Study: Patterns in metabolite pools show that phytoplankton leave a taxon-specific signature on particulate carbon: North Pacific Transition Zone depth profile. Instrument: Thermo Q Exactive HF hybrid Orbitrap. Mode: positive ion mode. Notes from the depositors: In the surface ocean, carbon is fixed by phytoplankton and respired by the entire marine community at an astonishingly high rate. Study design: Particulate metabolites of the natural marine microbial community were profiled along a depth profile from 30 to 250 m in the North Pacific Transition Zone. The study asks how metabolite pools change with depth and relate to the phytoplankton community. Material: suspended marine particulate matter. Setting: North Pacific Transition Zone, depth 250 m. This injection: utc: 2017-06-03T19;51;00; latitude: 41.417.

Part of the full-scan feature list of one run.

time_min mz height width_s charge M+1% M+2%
10.08 102.067 4.5e5 4 - - -
10.08 73.077 4.4e5 6 - - -
10.08 117.066 3.6e5 4 - - -
10.08 127.087 3.0e5 4 - - -
10.08 89.071 2.8e5 4 - - -
10.08 75.056 2.6e5 4 - - -
10.08 128.082 2.4e5 4 - - -
10.08 115.087 2.4e5 5 - - -
10.08 128.118 2.4e5 5 - - -
10.08 142.098 2.4e5 5 - - -
10.08 117.103 2.3e5 5 - - -
10.08 101.108 2.2e5 18 - - -
10.08 154.097 2.0e5 4 - - -
10.08 131.082 1.7e5 4 - - -
10.08 116.082 1.7e5 5 - - -
10.08 99.092 1.6e5 4 - - -
10.14 114.092 3.7e5 14 - - -
10.21 236.149 3.6e5 8 1 7 -
10.24 114.092 3.6e5 22 - - -
10.37 84.064 3.7e5 130 - - -
10.37 159.076 1.8e5 9 - - -
10.42 125.071 3.0e5 10 1 13 -
10.48 118.123 2.3e5 56 - - -
10.60 176.128 8.7e5 9 1 9 -
10.71 394.048 1.7e5 27 - - -
10.74 74.097 4.4e6 8 1 5 -
10.76 555.555 1.6e5 26 - - -
10.77 495.063 3.1e5 38 - - -
10.77 553.558 2.8e5 31 - - -
10.77 175.108 2.2e5 7 - - -
10.79 450.048 4.0e5 40 - - -
10.80 285.047 8.4e5 43 - - -
10.80 337.051 3.0e5 39 - - -
10.80 723.052 3.0e5 43 1 8 -
10.82 499.057 1.0e6 40 - - -
10.82 342.044 9.1e5 44 - - -
10.82 419.552 6.8e5 29 - - -
10.82 252.144 5.2e5 8 1 10 -
10.82 658.066 3.4e5 33 - - -
10.82 367.547 1.9e5 23 - - -
10.82 656.070 1.9e5 36 - - -
10.83 283.050 5.0e5 43 - - -
10.85 501.054 7.7e5 40 1 8 -
10.85 603.066 3.7e5 31 - - -
10.85 552.559 2.7e5 35 - - -
10.85 551.561 2.3e5 25 - - -
10.87 553.059 3.0e6 35 - - -
10.87 338.050 2.9e6 44 - - -
10.87 340.047 2.4e6 44 - - -
10.87 707.076 2.1e6 44 - - -
10.87 446.054 1.9e6 41 - - -
10.87 716.062 1.8e6 40 - - -
10.87 555.056 1.5e6 36 1 56 -
10.87 336.053 1.3e6 45 - - -
10.87 721.055 1.2e6 44 - - -
10.87 391.053 8.1e5 39 - - -
10.87 393.050 7.9e5 40 - - -
10.87 339.048 5.2e5 41 - - -
10.87 442.060 4.9e5 40 1 39 -
10.87 311.548 3.7e5 33 - - -
10.87 713.566 3.0e5 29 - - -
10.87 712.568 2.9e5 29 - - -
10.87 720.055 2.5e5 41 - - -
10.87 554.556 2.5e5 31 - - -
10.87 71.038 1.9e5 41 - - -
10.87 289.041 1.8e5 41 - - -
10.88 116.118 1.1e6 7 1 7 -
10.88 549.065 3.8e5 29 - - -
10.88 312.547 3.7e5 34 - - -
10.88 660.063 3.7e5 36 1 13 -
10.88 421.549 2.6e5 33 1 42 -
10.88 115.123 2.5e5 7 - - -
10.88 341.045 2.4e5 42 - - -
10.88 344.041 2.3e5 44 - - -
10.88 472.555 2.2e5 30 - - -
10.88 269.125 2.2e5 5 - - -
10.88 716.561 1.6e5 23 - - -
10.90 873.075 1.1e6 28 - - -
10.90 605.063 1.0e6 31 - - -
10.90 186.160 6.1e5 5 1 8 -
10.90 287.044 5.2e5 43 - - -
10.90 395.047 3.8e5 39 - - -
10.90 471.557 1.9e5 23 - - -
10.90 363.553 1.8e5 27 - - -
10.90 873.574 1.7e5 28 - - -
10.91 713.067 2.2e7 44 1 15 77
10.91 711.070 1.8e7 44 1 17 -
10.91 717.061 9.3e6 44 1 8 41
10.91 709.073 8.8e6 44 1 15 -
10.91 104.107 6.0e6 5 1 6 -
10.91 552.060 3.1e6 36 - - -
10.91 554.057 2.6e6 35 - - -
10.91 551.062 2.2e6 35 - - -
10.91 177.043 2.0e6 44 - - -
10.91 179.041 1.9e6 44 - - -
10.91 550.063 1.2e6 35 - - -
10.91 874.073 9.9e5 29 - - -
10.91 875.072 9.6e5 28 1 79 47
10.91 872.077 9.5e5 28 - - -
10.91 497.060 8.1e5 40 - - -
